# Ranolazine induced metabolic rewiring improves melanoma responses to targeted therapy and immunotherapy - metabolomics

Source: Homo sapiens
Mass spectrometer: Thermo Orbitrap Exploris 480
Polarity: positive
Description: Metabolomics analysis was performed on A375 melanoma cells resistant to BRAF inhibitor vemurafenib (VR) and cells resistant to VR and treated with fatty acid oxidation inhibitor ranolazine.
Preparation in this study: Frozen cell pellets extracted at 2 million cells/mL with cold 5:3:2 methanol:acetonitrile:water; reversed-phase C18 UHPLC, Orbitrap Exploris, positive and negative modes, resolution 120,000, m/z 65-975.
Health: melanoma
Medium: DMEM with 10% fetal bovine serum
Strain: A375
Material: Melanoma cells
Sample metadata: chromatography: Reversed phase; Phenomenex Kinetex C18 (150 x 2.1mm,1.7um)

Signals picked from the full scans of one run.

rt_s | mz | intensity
139 | 154.134 | 1.1e5
139 | 137.082 | 1.0e5
139 | 554.288 | 1.0e5
139 | 120.056 | 1.0e5
139 | 150.103 | 1.0e5
139 | 470.369 | 8.9e4
139 | 142.134 | 8.0e4
139 | 148.087 | 7.5e4
139 | 165.077 | 7.1e4
139 | 108.056 | 6.7e4
139 | 166.134 | 6.5e4
139 | 174.090 | 5.9e4
139 | 129.122 | 5.2e4
139 | 195.160 | 5.2e4
139 | 102.055 | 5.0e4
139 | 141.066 | 4.6e4
139 | 157.134 | 4.3e4
140 | 209.154 | 2.5e5
140 | 280.263 | 1.7e5
140 | 402.345 | 1.3e5
140 | 81.046 | 6.7e4
140 | 112.520 | 6.5e4
140 | 258.307 | 6.0e4
140 | 83.062 | 4.4e4
140 | 382.316 | 1.1e5
140 | 410.732 | 4.9e4
140 | 132.035 | 4.4e4
140 | 338.290 | 1.6e5
140 | 484.385 | 1.1e5
140 | 343.246 | 7.4e4
140 | 321.264 | 6.5e4
140 | 387.272 | 5.3e4
140 | 386.732 | 4.3e4
140 | 243.135 | 4.3e4
141 | 401.341 | 4.7e5
141 | 267.172 | 3.5e5
141 | 277.237 | 1.9e5
141 | 294.264 | 1.8e5
141 | 299.219 | 1.2e5
141 | 340.357 | 1.2e5
141 | 207.018 | 1.2e5
141 | 289.674 | 9.2e4
141 | 499.225 | 6.6e4
141 | 278.132 | 4.1e4
141 | 417.345 | 4.3e5
141 | 198.185 | 3.2e5
141 | 235.169 | 2.0e5
141 | 152.118 | 1.4e5
141 | 84.064 | 1.3e5
141 | 200.201 | 1.3e5
141 | 125.071 | 1.1e5
141 | 219.196 | 9.9e4
141 | 196.156 | 6.9e4
141 | 156.150 | 4.7e4
141 | 236.222 | 4.6e4
141 | 416.264 | 4.0e5
141 | 421.220 | 2.4e5
141 | 399.238 | 4.8e4
141 | 249.185 | 4.5e4
141 | 206.101 | 1.8e5
141 | 296.258 | 9.3e4
142 | 357.300 | 2.5e5
142 | 95.061 | 2.4e5
142 | 167.129 | 1.9e5
142 | 397.292 | 1.6e5
142 | 188.000 | 1.6e5
142 | 528.309 | 1.4e5
142 | 96.068 | 1.3e5
142 | 169.145 | 1.2e5
142 | 204.138 | 1.0e5
142 | 167.093 | 9.8e4
142 | 676.421 | 8.4e4
142 | 192.124 | 7.9e4
142 | 393.261 | 6.0e4
142 | 339.289 | 5.8e4
142 | 193.145 | 4.3e4
142 | 189.113 | 4.1e4
142 | 128.118 | 8.2e5
142 | 126.103 | 7.6e5
142 | 111.092 | 6.2e5
142 | 113.107 | 3.1e5
142 | 99.092 | 2.9e5
142 | 111.522 | 1.9e5
142 | 140.118 | 1.8e5
142 | 125.090 | 1.8e5
142 | 72.081 | 1.5e5
142 | 330.264 | 1.2e5
142 | 335.219 | 1.2e5
142 | 108.068 | 7.1e4
142 | 68.049 | 6.8e4
142 | 741.526 | 5.7e4
142 | 171.160 | 5.0e4
142 | 139.123 | 4.5e4
142 | 318.240 | 4.3e4
142 | 73.076 | 4.1e4
142 | 365.136 | 2.5e5
142 | 163.075 | 1.1e5
142 | 343.154 | 8.4e4
142 | 375.310 | 6.3e4
142 | 313.237 | 5.4e4
142 | 441.189 | 4.7e4
142 | 802.537 | 4.3e4
143 | 184.986 | 4.1e5
143 | 146.980 | 4.0e5
143 | 186.981 | 1.8e5
143 | 767.542 | 1.6e5
143 | 619.361 | 1.4e5
143 | 313.143 | 7.5e4
143 | 677.424 | 4.2e4
143 | 355.284 | 8.9e5
143 | 262.163 | 5.6e5
143 | 90.008 | 1.7e5
143 | 600.926 | 8.4e4
143 | 765.526 | 8.2e4
143 | 300.290 | 6.3e4
143 | 366.373 | 5.3e4
143 | 155.993 | 4.8e4
143 | 738.544 | 4.2e4
143 | 227.409 | 1.3e5
143 | 299.258 | 5.2e4
143 | 640.421 | 4.3e4
143 | 112.018 | 6.9e5
143 | 660.490 | 8.2e4
144 | 421.233 | 7.3e5
144 | 282.676 | 1.4e5
144 | 383.204 | 8.4e4
144 | 306.264 | 6.9e4
144 | 414.306 | 6.7e4
144 | 221.153 | 6.1e4
144 | 431.179 | 5.7e4
144 | 616.463 | 1.7e5
144 | 530.288 | 1.3e5
144 | 577.392 | 5.9e4
144 | 405.262 | 4.2e4
144 | 572.437 | 2.5e5
144 | 206.140 | 6.8e4
144 | 400.306 | 6.4e4
144 | 139.098 | 6.4e4
144 | 666.552 | 4.6e4
144 | 114.074 | 1.5e5
144 | 148.087 | 6.9e4
144 | 542.426 | 5.9e4
144 | 175.131 | 4.6e4
145 | 528.411 | 4.9e5
145 | 98.071 | 2.4e5
145 | 680.480 | 2.1e5
145 | 663.454 | 1.5e5
145 | 533.366 | 8.4e4
145 | 438.191 | 5.4e4
145 | 155.993 | 5.0e4
145 | 484.385 | 5.1e5
145 | 373.295 | 5.0e5
145 | 400.342 | 4.4e5
145 | 764.523 | 1.3e5
145 | 489.340 | 1.2e5
145 | 397.283 | 5.4e4
145 | 149.023 | 6.3e5
145 | 205.086 | 1.5e5
145 | 208.069 | 9.5e4
146 | 445.314 | 2.1e5
146 | 440.358 | 5.5e5
146 | 163.098 | 4.5e5
146 | 176.106 | 1.1e5
146 | 258.243 | 8.6e4
146 | 152.082 | 7.2e4
146 | 269.248 | 4.6e4
146 | 176.093 | 4.4e4
146 | 164.118 | 4.0e4
146 | 396.332 | 7.4e5
146 | 128.118 | 7.0e5
146 | 126.103 | 6.8e5
146 | 97.076 | 6.8e5
146 | 111.092 | 5.6e5
146 | 123.079 | 4.8e5
146 | 112.087 | 4.7e5
146 | 401.287 | 3.9e5
146 | 153.113 | 3.5e5
146 | 95.061 | 3.1e5
146 | 99.092 | 2.9e5
146 | 122.071 | 2.6e5
146 | 113.107 | 2.5e5
146 | 70.065 | 2.3e5
146 | 136.087 | 2.0e5
146 | 114.074 | 1.9e5
146 | 101.035 | 1.9e5
146 | 96.068 | 1.6e5
146 | 125.107 | 1.3e5
146 | 107.061 | 1.3e5
146 | 100.063 | 1.2e5
146 | 131.082 | 1.2e5
146 | 101.107 | 1.2e5
146 | 135.079 | 1.1e5
146 | 109.076 | 1.0e5
146 | 121.064 | 1.0e5
146 | 82.053 | 9.5e4
146 | 117.066 | 7.1e4
146 | 379.305 | 5.8e4
146 | 139.098 | 5.7e4
146 | 141.066 | 5.1e4
146 | 390.321 | 7.9e5
146 | 352.306 | 5.4e5
146 | 357.261 | 3.6e5
146 | 335.279 | 2.2e5
146 | 356.288 | 2.0e5
146 | 90.008 | 1.6e5
146 | 234.624 | 1.3e5
146 | 411.251 | 8.7e4
146 | 112.520 | 6.7e4
146 | 706.496 | 4.5e4
147 | 308.280 | 3.7e5
147 | 313.235 | 3.0e5
147 | 291.253 | 2.4e5
147 | 281.295 | 4.1e4
147 | 200.093 | 5.7e4
147 | 558.288 | 5.4e4
147 | 556.303 | 5.2e4
147 | 408.293 | 4.9e4
148 | 700.572 | 6.5e4
148 | 722.555 | 4.1e4
148 | 427.267 | 8.8e4
148 | 371.183 | 4.3e4
148 | 111.522 | 1.5e5
149 | 678.479 | 4.3e4
150 | 315.174 | 9.0e4
150 | 440.385 | 6.0e4
150 | 96.068 | 1.1e5
150 | 742.496 | 6.3e4
150 | 590.427 | 4.3e4
150 | 97.076 | 3.5e5
150 | 482.275 | 4.9e4
151 | 546.400 | 6.1e4
151 | 637.494 | 2.7e5
151 | 659.476 | 1.1e5
151 | 184.986 | 4.2e5
151 | 502.374 | 7.4e4
151 | 146.980 | 3.7e5
151 | 458.348 | 1.1e5
151 | 463.303 | 7.1e4
151 | 112.520 | 5.7e4
151 | 542.427 | 4.5e4
152 | 419.277 | 9.4e4
152 | 414.321 | 1.2e5
152 | 375.251 | 7.0e4
152 | 454.374 | 1.0e5
152 | 426.358 | 9.6e4
152 | 370.295 | 8.9e4
152 | 498.400 | 8.7e4
152 | 140.996 | 4.8e4
152 | 798.600 | 4.4e4
153 | 179.093 | 2.3e5
153 | 415.303 | 7.0e4
153 | 410.348 | 1.2e5
153 | 349.295 | 4.8e4
153 | 366.321 | 1.6e5
153 | 371.277 | 1.0e5
153 | 443.240 | 5.3e4
154 | 87.092 | 8.1e5
154 | 140.082 | 6.9e5
154 | 128.118 | 5.8e5
154 | 126.103 | 5.5e5
154 | 123.079 | 4.6e5
154 | 463.131 | 4.6e5
154 | 111.092 | 3.9e5
154 | 97.076 | 3.9e5
154 | 112.087 | 3.5e5
154 | 480.157 | 3.2e5
154 | 95.061 | 2.2e5
154 | 99.092 | 2.1e5
154 | 445.120 | 1.8e5
154 | 485.113 | 1.6e5
154 | 327.251 | 1.4e5
154 | 322.295 | 1.2e5
154 | 305.269 | 1.2e5
154 | 114.103 | 1.1e5
154 | 297.082 | 9.3e4
154 | 371.101 | 8.0e4
154 | 100.063 | 7.9e4
154 | 223.064 | 7.6e4
154 | 130.134 | 4.6e4
154 | 127.123 | 4.1e4
154 | 330.213 | 5.1e5
154 | 303.253 | 2.0e5
154 | 219.119 | 8.0e4
154 | 199.603 | 6.3e4
154 | 685.436 | 4.0e5
154 | 240.630 | 3.8e5
154 | 558.879 | 1.6e5
154 | 140.068 | 1.5e5
154 | 350.726 | 1.4e5
154 | 211.206 | 1.3e5
154 | 381.131 | 1.2e5
154 | 241.630 | 8.1e4
154 | 710.002 | 5.5e4
155 | 188.000 | 4.7e5
155 | 285.242 | 1.6e5
155 | 221.116 | 1.2e5
155 | 571.887 | 1.0e5
155 | 740.556 | 6.1e4
155 | 222.114 | 5.3e4
155 | 399.214 | 4.3e4
155 | 425.215 | 8.7e5
155 | 766.538 | 2.8e5
155 | 90.008 | 1.0e5
155 | 726.505 | 5.7e4
155 | 802.537 | 4.9e4
155 | 797.588 | 4.2e4
155 | 151.098 | 1.7e5
155 | 332.331 | 1.3e5
155 | 72.081 | 1.3e5
155 | 423.308 | 1.2e5
155 | 139.098 | 5.1e4
156 | 153.113 | 3.3e5
156 | 175.098 | 8.8e4
156 | 181.145 | 8.1e4
156 | 164.118 | 4.8e4
156 | 101.035 | 1.7e5
156 | 111.522 | 1.2e5
156 | 411.740 | 6.3e4
156 | 164.101 | 4.1e4
156 | 378.321 | 2.8e5
157 | 600.468 | 1.1e5
157 | 410.732 | 4.1e4
157 | 512.416 | 7.5e5
157 | 556.442 | 3.2e5
157 | 561.398 | 8.8e4
157 | 183.988 | 6.1e4
157 | 518.375 | 5.4e4
157 | 202.135 | 8.0e4
158 | 99.013 | 4.3e4
158 | 144.982 | 8.5e5
158 | 517.371 | 1.6e5
158 | 90.008 | 1.1e5
158 | 421.265 | 5.0e4
158 | 473.345 | 5.9e5
158 | 163.098 | 4.2e5
158 | 179.093 | 2.6e5
158 | 790.538 | 2.1e5
158 | 161.082 | 2.1e5
158 | 429.261 | 1.4e5
158 | 175.098 | 1.4e5
158 | 202.109 | 1.1e5
158 | 176.106 | 1.1e5
158 | 407.279 | 9.1e4
158 | 398.233 | 7.8e4
158 | 188.093 | 6.1e4
158 | 644.495 | 6.1e4
158 | 451.363 | 4.5e4
158 | 162.090 | 4.3e4
158 | 108.056 | 4.1e4
159 | 385.293 | 5.3e5
159 | 136.087 | 1.7e5
159 | 227.408 | 1.2e5
159 | 100.063 | 9.7e4
159 | 135.079 | 9.7e4
159 | 300.113 | 9.4e4
159 | 160.074 | 9.2e4
159 | 121.064 | 8.0e4
159 | 148.087 | 7.3e4
159 | 340.348 | 4.9e4
159 | 363.311 | 2.1e5
159 | 407.337 | 7.8e4
159 | 99.014 | 5.8e4
159 | 141.102 | 4.5e4
159 | 107.061 | 1.5e5
159 | 169.145 | 1.1e5
159 | 420.764 | 1.0e5
159 | 139.123 | 5.3e4
159 | 124.051 | 4.6e4
160 | 380.337 | 8.9e5
160 | 112.520 | 5.5e4
160 | 254.248 | 5.0e4
160 | 336.311 | 3.0e5
160 | 427.245 | 1.7e5
160 | 422.290 | 7.9e4
160 | 405.263 | 6.0e4
160 | 799.544 | 5.0e4
161 | 182.985 | 9.1e5
161 | 151.098 | 2.0e5
162 | 138.103 | 2.1e5
162 | 99.092 | 2.1e5
162 | 154.134 | 9.4e4
162 | 90.008 | 8.7e4
162 | 99.014 | 5.1e4
162 | 478.322 | 4.2e4
162 | 336.326 | 7.1e5
162 | 376.319 | 3.7e5
162 | 429.261 | 6.2e4
162 | 341.266 | 3.1e5
162 | 167.129 | 1.9e5
162 | 155.129 | 1.9e5
162 | 179.129 | 8.1e4
162 | 344.215 | 4.2e4
163 | 100.039 | 1.3e5
163 | 227.124 | 1.2e5
163 | 319.284 | 1.1e5
163 | 154.990 | 5.9e5
163 | 123.079 | 5.9e5
163 | 427.303 | 2.7e5
163 | 217.105 | 1.1e5
163 | 76.039 | 9.2e4
